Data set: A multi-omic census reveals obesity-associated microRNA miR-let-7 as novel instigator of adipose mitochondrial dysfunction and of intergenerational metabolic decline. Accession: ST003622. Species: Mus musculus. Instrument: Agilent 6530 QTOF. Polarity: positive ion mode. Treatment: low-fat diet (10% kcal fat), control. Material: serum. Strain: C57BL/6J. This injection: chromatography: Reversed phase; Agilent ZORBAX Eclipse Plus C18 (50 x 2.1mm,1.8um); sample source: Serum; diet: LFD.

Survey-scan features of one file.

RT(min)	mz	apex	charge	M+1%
6.45	438.346	9.2e2	-	-
6.46	425.151	3.5e3	1	23
6.46	468.310	1.8e3	1	37
6.46	243.137	1.1e3	-	-
6.46	394.312	9.9e2	-	-
6.46	217.122	4.1e3	1	15
6.46	443.299	6.9e2	-	-
6.46	490.294	6.6e2	-	-
6.47	279.098	1.3e3	-	-
6.47	118.086	1.3e3	-	-
6.47	255.196	7.9e2	-	-
6.47	335.221	7.7e2	-	-
6.48	184.985	7.2e2	-	-
6.48	100.156	1.0e3	-	-
6.49	382.271	2.9e3	-	-
6.49	860.612	7.7e2	-	-
6.49	383.267	7.9e2	-	-
6.49	406.202	7.7e2	-	-
6.49	404.259	6.7e2	-	-
6.50	293.169	9.5e2	-	-
6.51	158.962	8.4e2	-	-
6.51	473.139	6.9e2	-	-
6.51	340.353	1.3e3	-	-
6.51	367.200	7.1e2	-	-
6.53	337.234	1.5e3	-	-
6.53	297.241	8.5e2	-	-
6.53	183.137	8.0e2	-	-
6.53	205.147	7.7e2	-	-
6.53	358.370	7.2e2	-	-
6.53	494.319	6.6e2	-	-
6.54	503.151	7.2e2	-	-
6.54	418.248	1.0e3	-	-
6.54	512.338	7.3e2	-	-
6.55	360.338	2.2e3	1	27
6.55	439.181	1.0e3	-	-
6.55	481.241	1.6e3	-	-
6.55	507.257	1.4e3	-	-
6.55	508.264	1.0e3	-	-
6.55	521.263	9.0e2	-	-
6.55	267.161	8.8e2	-	-
